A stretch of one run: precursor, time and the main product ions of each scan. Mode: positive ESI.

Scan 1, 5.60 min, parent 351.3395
{351.338, 100}, {296.332, 15}, {288.856, 6}, {283.050, 2}, {233.115, 5}, {221.777, 3}, {133.941, 7}, {114.043, 6}, {112.114, 8}, {106.063, 4}, {99.058, 3}

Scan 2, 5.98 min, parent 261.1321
{261.134, 100}, {248.908, 4}, {246.907, 6}, {233.904, 5}, {228.899, 5}, {224.985, 4}, {217.909, 5}, {210.884, 9}, {194.013, 10}, {190.987, 6}, {185.110, 5}, {184.940, 5}, {179.102, 7}, {174.065, 6}, {170.994, 12}, {158.968, 4}, {154.950, 12}, {152.985, 4}, {152.949, 5}, {147.082, 4}, {146.080, 7}, {137.929, 3}, {128.982, 5}, {119.085, 3}, {117.073, 5}, {110.957, 6}, {96.045, 5}

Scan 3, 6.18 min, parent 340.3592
{340.358, 100}, {300.964, 13}, {299.877, 11}, {297.902, 18}, {296.300, 11}, {279.896, 10}, {254.985, 12}, {253.146, 4}, {228.229, 8}, {197.963, 5}, {174.990, 11}, {168.957, 11}, {165.972, 14}, {155.152, 7}, {143.004, 10}, {134.962, 16}, {121.963, 13}

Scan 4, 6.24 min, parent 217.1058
{217.105, 100}, {174.095, 6}, {163.130, 5}, {149.092, 7}, {135.924, 3}, {117.971, 4}, {112.918, 10}, {94.900, 13}, {90.975, 6}

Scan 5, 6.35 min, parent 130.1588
{130.161, 100}, {118.969, 12}, {116.971, 17}

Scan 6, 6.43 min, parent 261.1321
{261.132, 100}, {235.982, 4}, {232.137, 4}, {228.897, 6}, {202.970, 4}, {194.871, 4}, {194.012, 6}, {190.988, 3}, {189.086, 5}, {180.947, 4}, {172.959, 8}, {172.002, 14}, {170.993, 16}, {170.959, 5}, {170.882, 4}, {154.945, 7}, {152.986, 3}, {138.926, 4}, {123.042, 5}, {117.970, 4}, {116.973, 5}, {115.962, 4}, {108.045, 4}, {107.050, 6}, {95.954, 4}, {92.947, 4}, {91.052, 4}, {74.937, 6}

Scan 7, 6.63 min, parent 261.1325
{261.132, 100}, {245.154, 6}, {230.886, 5}, {228.896, 8}, {206.118, 4}, {200.953, 6}, {194.015, 4}, {189.091, 9}, {170.996, 16}, {168.934, 4}, {165.092, 5}, {157.961, 4}, {156.963, 3}, {152.946, 4}, {150.067, 4}, {149.057, 4}, {145.064, 5}, {133.049, 8}, {132.056, 4}, {124.936, 5}, {124.924, 4}, {115.962, 3}, {111.107, 4}, {110.962, 4}, {95.952, 5}, {92.976, 4}, {91.057, 6}, {79.017, 4}

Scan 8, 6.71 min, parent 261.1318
{261.132, 100}, {238.883, 4}, {233.154, 3}, {215.887, 4}, {210.890, 2}, {204.150, 3}, {204.111, 4}, {202.872, 5}, {194.008, 2}, {190.148, 3}, {189.004, 2}, {184.943, 4}, {179.074, 4}, {176.003, 6}, {170.994, 5}, {162.808, 4}, {156.965, 3}, {154.950, 7}, {147.117, 5}, {147.077, 3}, {138.104, 6}, {130.077, 2}, {122.059, 5}, {107.051, 5}, {92.946, 3}, {79.019, 3}, {74.939, 3}

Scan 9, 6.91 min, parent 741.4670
{741.457, 4}, {665.470, 6}, {664.461, 27}, {663.461, 100}, {609.407, 6}, {608.403, 29}, {608.360, 7}, {607.399, 50}, {607.342, 7}, {552.329, 19}, {551.333, 57}, {496.273, 34}, {495.272, 81}, {442.675, 3}, {440.208, 20}, {439.206, 57}, {438.198, 3}, {437.200, 6}, {384.142, 7}, {383.142, 41}, {363.168, 5}, {356.002, 3}, {328.084, 5}, {327.083, 22}, {322.128, 3}, {251.048, 6}, {226.957, 7}, {90.977, 9}

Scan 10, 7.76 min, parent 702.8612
{670.904, 1}, {660.977, 1}, {566.856, 1}, {500.938, 1}, {498.907, 5}, {432.223, 1}, {431.978, 1}, {431.922, 3}, {430.912, 29}, {410.889, 1}, {369.884, 1}, {363.930, 1}, {362.975, 1}, {362.930, 38}, {354.857, 1}, {302.979, 2}, {296.868, 1}, {294.942, 11}, {227.960, 2}, {226.952, 100}, {226.896, 2}, {217.081, 1}, {192.029, 1}, {162.998, 1}, {158.965, 59}, {141.081, 2}, {136.997, 1}, {90.977, 37}

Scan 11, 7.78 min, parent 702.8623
{566.890, 2}, {498.902, 3}, {430.916, 20}, {363.929, 3}, {362.928, 30}, {294.941, 8}, {227.952, 3}, {226.953, 100}, {216.924, 2}, {192.188, 1}, {164.104, 1}, {159.971, 2}, {158.965, 39}, {109.949, 1}, {90.976, 37}

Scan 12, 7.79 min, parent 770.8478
{634.883, 2}, {632.893, 1}, {567.897, 2}, {566.891, 4}, {526.538, 1}, {499.917, 1}, {498.906, 8}, {431.916, 3}, {430.917, 32}, {363.930, 2}, {362.928, 42}, {296.112, 1}, {294.940, 6}, {256.978, 1}, {227.958, 3}, {226.953, 100}, {198.015, 1}, {182.985, 1}, {176.975, 1}, {159.968, 1}, {158.966, 54}, {158.939, 3}, {90.976, 39}

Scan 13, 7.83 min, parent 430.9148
{426.986, 6}, {424.860, 15}, {385.133, 8}, {380.806, 10}, {371.971, 9}, {371.356, 11}, {354.805, 6}, {350.111, 7}, {316.849, 6}, {315.827, 6}, {303.004, 8}, {294.944, 10}, {291.820, 7}, {290.857, 9}, {264.932, 10}, {236.001, 5}, {226.953, 53}, {206.905, 5}, {174.875, 8}, {163.203, 5}, {158.963, 30}, {140.958, 9}, {133.028, 13}, {119.086, 20}, {115.971, 8}, {112.096, 9}, {90.977, 100}, {90.955, 6}

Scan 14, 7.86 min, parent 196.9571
{178.947, 11}, {171.946, 7}, {168.962, 12}, {164.930, 9}, {154.931, 23}, {152.967, 48}, {151.945, 10}, {150.949, 25}, {149.909, 6}, {145.987, 11}, {137.967, 7}, {137.930, 9}, {134.957, 100}, {132.947, 23}, {127.963, 18}, {127.042, 11}, {123.950, 11}, {119.962, 18}, {110.961, 9}, {104.956, 5}, {103.959, 9}, {102.955, 11}, {101.953, 30}, {85.943, 11}, {72.926, 18}, {69.934, 12}

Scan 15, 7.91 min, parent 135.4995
{133.912, 4}, {126.971, 11}, {123.927, 5}, {118.945, 5}, {116.909, 13}, {115.979, 9}, {108.963, 21}, {107.877, 9}, {106.967, 8}, {104.017, 54}, {102.934, 4}, {100.935, 15}, {98.976, 7}, {97.006, 10}, {96.000, 67}, {95.008, 100}, {90.948, 75}, {88.937, 5}, {87.997, 5}, {86.991, 64}, {86.003, 9}, {83.011, 11}, {79.020, 16}, {77.986, 3}, {74.948, 11}, {72.936, 76}, {71.919, 9}, {70.956, 7}

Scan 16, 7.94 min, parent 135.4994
{131.922, 4}, {125.008, 6}, {113.967, 4}, {109.960, 3}, {108.960, 20}, {108.011, 4}, {105.934, 5}, {104.014, 48}, {100.940, 14}, {98.118, 9}, {97.009, 5}, {95.998, 46}, {95.010, 100}, {93.096, 6}, {92.017, 4}, {90.948, 34}, {86.992, 81}, {86.003, 32}, {78.991, 5}, {77.987, 13}, {77.975, 13}, {76.095, 8}, {72.937, 38}, {71.958, 2}, {70.958, 4}

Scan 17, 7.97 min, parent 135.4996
{126.968, 11}, {123.996, 6}, {120.946, 10}, {116.995, 6}, {116.912, 11}, {111.945, 5}, {108.960, 11}, {107.992, 5}, {106.923, 6}, {104.013, 50}, {103.949, 6}, {101.944, 8}, {99.007, 5}, {97.001, 6}, {95.999, 86}, {95.090, 8}, {95.069, 7}, {95.009, 83}, {90.949, 54}, {88.906, 10}, {87.084, 6}, {87.053, 6}, {86.992, 100}, {85.997, 25}, {79.020, 8}, {77.987, 20}, {72.937, 56}, {71.922, 10}

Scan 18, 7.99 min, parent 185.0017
{170.941, 14}, {168.960, 20}, {167.952, 12}, {166.943, 15}, {163.956, 9}, {155.955, 18}, {154.995, 22}, {154.932, 12}, {153.960, 92}, {153.930, 13}, {152.931, 44}, {145.988, 35}, {144.990, 29}, {137.928, 13}, {136.920, 34}, {134.920, 100}, {124.991, 33}, {123.993, 60}, {116.972, 23}, {116.910, 48}, {115.978, 12}, {108.961, 23}, {106.928, 10}, {90.948, 35}, {88.969, 11}, {72.938, 12}, {71.928, 8}, {70.957, 12}

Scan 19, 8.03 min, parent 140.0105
{128.995, 4}, {127.948, 4}, {124.988, 8}, {124.967, 55}, {122.971, 16}, {120.984, 22}, {117.014, 40}, {116.973, 5}, {115.021, 6}, {110.010, 13}, {109.979, 6}, {109.002, 7}, {106.991, 15}, {106.941, 7}, {99.003, 100}, {97.008, 83}, {96.966, 13}, {95.999, 11}, {93.983, 9}, {93.945, 4}, {90.990, 11}, {80.995, 34}, {78.996, 25}, {78.958, 7}

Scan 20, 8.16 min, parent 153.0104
{150.966, 9}, {143.003, 7}, {141.990, 14}, {141.017, 34}, {140.979, 33}, {138.951, 10}, {134.918, 7}, {132.015, 9}, {123.007, 26}, {122.971, 14}, {120.993, 8}, {118.019, 12}, {117.917, 7}, {110.019, 30}, {108.958, 8}, {104.995, 15}, {101.012, 12}, {100.947, 9}, {97.008, 100}, {90.978, 13}, {90.950, 23}, {88.991, 12}, {87.906, 7}, {79.020, 11}, {78.998, 39}, {74.930, 7}, {72.938, 13}, {70.956, 7}

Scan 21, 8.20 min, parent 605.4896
{575.988, 4}, {575.495, 21}, {566.950, 5}, {566.488, 11}, {565.968, 10}, {546.493, 16}, {545.991, 25}, {545.490, 86}, {545.373, 5}, {544.494, 9}, {536.997, 6}, {536.484, 15}, {527.475, 6}, {339.939, 6}, {321.942, 7}, {319.939, 5}, {248.911, 4}, {188.968, 19}, {187.972, 4}, {173.946, 8}, {172.953, 11}, {171.956, 7}, {170.958, 100}, {155.934, 14}, {152.948, 51}, {150.951, 6}, {149.949, 4}, {137.925, 17}

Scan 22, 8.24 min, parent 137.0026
{133.989, 3}, {129.005, 5}, {120.039, 4}, {118.994, 5}, {118.947, 3}, {116.007, 11}, {104.017, 61}, {99.884, 4}, {97.005, 24}, {96.090, 3}, {95.999, 100}, {95.010, 77}, {90.004, 5}, {88.957, 4}, {86.992, 91}, {86.972, 6}, {86.916, 3}, {86.004, 36}, {77.989, 40}, {76.998, 19}

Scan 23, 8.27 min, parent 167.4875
{153.958, 9}, {152.967, 66}, {152.929, 16}, {149.944, 9}, {144.986, 11}, {138.993, 21}, {134.955, 100}, {134.922, 47}, {123.992, 27}, {120.982, 8}, {120.940, 14}, {116.983, 11}, {116.908, 10}, {111.002, 13}, {109.006, 38}, {108.939, 11}, {108.018, 59}, {101.998, 53}, {100.001, 46}, {97.006, 12}, {95.008, 9}, {92.994, 18}, {90.948, 27}, {79.021, 25}, {79.001, 15}, {78.014, 16}, {72.937, 32}, {70.958, 9}

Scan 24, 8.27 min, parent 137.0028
{132.010, 5}, {129.016, 7}, {125.015, 8}, {116.993, 6}, {116.006, 12}, {111.019, 7}, {107.991, 6}, {104.014, 41}, {103.998, 9}, {102.954, 9}, {100.984, 5}, {98.040, 5}, {97.997, 7}, {97.004, 11}, {95.998, 61}, {95.010, 100}, {93.094, 8}, {93.064, 5}, {90.949, 5}, {88.000, 10}, {87.973, 6}, {87.927, 5}, {86.993, 92}, {86.003, 25}, {82.003, 7}, {77.986, 48}, {76.998, 6}, {70.979, 7}

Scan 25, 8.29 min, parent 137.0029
{131.962, 3}, {125.012, 14}, {116.004, 18}, {109.986, 4}, {105.967, 2}, {104.015, 68}, {102.001, 7}, {97.911, 4}, {96.998, 7}, {96.120, 7}, {96.075, 5}, {95.999, 85}, {95.009, 76}, {86.993, 100}, {86.007, 14}, {79.020, 3}, {77.987, 44}, {76.997, 8}, {72.938, 4}

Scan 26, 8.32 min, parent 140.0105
{133.002, 5}, {129.963, 4}, {128.942, 5}, {125.975, 9}, {125.002, 8}, {124.964, 44}, {122.986, 7}, {119.015, 18}, {117.014, 11}, {115.018, 12}, {101.993, 7}, {99.003, 77}, {97.111, 8}, {97.007, 100}, {96.966, 8}, {94.970, 6}, {90.989, 7}, {80.993, 12}, {78.999, 31}

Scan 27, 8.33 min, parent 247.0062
{204.940, 12}, {190.919, 4}, {189.916, 13}, {188.008, 6}, {187.003, 72}, {186.967, 6}, {186.930, 44}, {173.900, 3}, {171.979, 6}, {171.905, 40}, {168.992, 26}, {168.919, 17}, {159.008, 100}, {155.859, 3}, {153.895, 31}, {144.018, 4}, {143.985, 22}, {143.013, 30}, {140.996, 20}, {139.009, 3}, {125.973, 6}, {125.001, 32}, {123.925, 3}, {109.977, 5}, {108.912, 4}, {99.003, 6}, {97.007, 4}, {90.903, 8}

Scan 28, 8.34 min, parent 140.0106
{125.972, 10}, {125.002, 11}, {124.964, 44}, {122.952, 11}, {117.015, 9}, {111.083, 16}, {110.983, 13}, {110.010, 29}, {108.970, 13}, {105.967, 8}, {101.004, 55}, {99.002, 71}, {97.009, 54}, {95.006, 15}, {88.994, 17}, {88.984, 13}, {80.990, 13}, {79.021, 44}, {78.996, 100}

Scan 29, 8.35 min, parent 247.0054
{204.978, 3}, {204.938, 14}, {189.918, 8}, {188.002, 3}, {187.004, 67}, {186.929, 51}, {171.978, 4}, {171.905, 29}, {168.993, 32}, {168.918, 32}, {159.007, 100}, {157.010, 5}, {153.965, 4}, {153.894, 25}, {144.990, 3}, {143.985, 31}, {143.011, 33}, {141.016, 3}, {140.995, 8}, {127.987, 3}, {126.923, 4}, {125.974, 9}, {125.001, 21}, {117.915, 4}, {108.914, 6}, {99.005, 4}, {90.903, 17}, {78.995, 3}

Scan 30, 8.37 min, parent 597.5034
{576.492, 5}, {566.947, 6}, {565.965, 8}, {547.962, 5}, {537.508, 9}, {532.562, 3}, {529.492, 8}, {529.001, 11}, {528.498, 100}, {528.440, 5}, {520.694, 3}, {519.494, 28}, {507.501, 4}, {498.492, 4}, {482.159, 3}, {463.507, 6}, {451.997, 4}, {451.497, 7}, {404.493, 3}, {332.985, 3}, {256.969, 3}, {247.938, 5}, {174.992, 4}, {173.007, 5}, {170.948, 3}, {155.985, 3}, {154.989, 11}, {136.977, 5}

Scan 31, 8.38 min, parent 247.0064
{227.113, 5}, {189.915, 6}, {187.002, 80}, {186.928, 53}, {186.881, 4}, {177.018, 3}, {176.979, 4}, {172.895, 3}, {171.903, 27}, {168.991, 39}, {168.918, 26}, {161.997, 3}, {159.009, 100}, {157.016, 3}, {153.893, 14}, {143.982, 34}, {143.012, 36}, {141.019, 5}, {140.994, 22}, {126.923, 4}, {126.904, 3}, {125.003, 6}, {108.914, 4}, {99.005, 9}, {98.977, 3}, {97.008, 4}, {90.905, 9}, {71.928, 3}

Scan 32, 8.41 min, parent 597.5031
{566.966, 6}, {565.972, 16}, {545.955, 5}, {543.936, 6}, {539.992, 5}, {537.499, 15}, {529.496, 15}, {529.005, 25}, {528.640, 7}, {528.500, 100}, {519.993, 14}, {519.499, 23}, {519.440, 6}, {517.835, 5}, {507.772, 5}, {498.495, 5}, {454.933, 6}, {453.949, 11}, {417.981, 4}, {404.487, 5}, {392.315, 5}, {321.931, 6}, {321.896, 4}, {258.968, 5}, {247.928, 13}, {172.998, 6}, {154.988, 10}, {137.925, 4}

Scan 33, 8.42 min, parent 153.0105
{150.958, 3}, {141.984, 4}, {141.017, 12}, {140.984, 18}, {139.000, 15}, {123.979, 7}, {123.009, 34}, {122.970, 18}, {122.922, 4}, {120.021, 4}, {118.018, 8}, {111.017, 9}, {110.019, 18}, {109.012, 17}, {108.988, 7}, {108.962, 4}, {107.984, 7}, {106.976, 13}, {104.993, 15}, {102.012, 5}, {101.013, 27}, {97.008, 100}, {92.950, 4}, {90.947, 4}, {88.992, 13}, {79.022, 7}, {78.996, 63}, {72.937, 3}

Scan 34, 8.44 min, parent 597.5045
{566.948, 7}, {565.961, 10}, {563.946, 3}, {545.970, 5}, {545.468, 4}, {538.139, 4}, {537.478, 4}, {529.997, 4}, {529.495, 5}, {528.992, 7}, {528.500, 100}, {519.997, 4}, {519.494, 23}, {507.502, 11}, {498.989, 5}, {498.499, 8}, {451.496, 14}, {442.500, 4}, {433.938, 4}, {395.481, 4}, {263.950, 4}, {250.925, 4}, {247.938, 5}, {172.996, 9}, {170.954, 5}, {154.985, 7}, {136.974, 4}, {95.012, 11}

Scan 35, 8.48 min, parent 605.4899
{575.490, 27}, {566.952, 5}, {566.491, 12}, {565.971, 11}, {555.506, 4}, {546.489, 19}, {545.990, 23}, {545.490, 93}, {544.998, 4}, {544.492, 6}, {536.477, 9}, {527.477, 9}, {489.477, 5}, {453.942, 6}, {391.940, 5}, {330.956, 5}, {248.915, 5}, {247.930, 9}, {245.938, 6}, {188.967, 8}, {173.947, 5}, {171.957, 5}, {170.958, 100}, {168.963, 10}, {155.935, 18}, {152.948, 64}, {150.948, 5}, {137.925, 12}

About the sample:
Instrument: Maxis II HD Bruker q-TOF
Run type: standard
Project: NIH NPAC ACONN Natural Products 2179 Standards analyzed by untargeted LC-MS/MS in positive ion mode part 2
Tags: Standards, Natural Products, NIH, Spectral libraries, Pure compounds
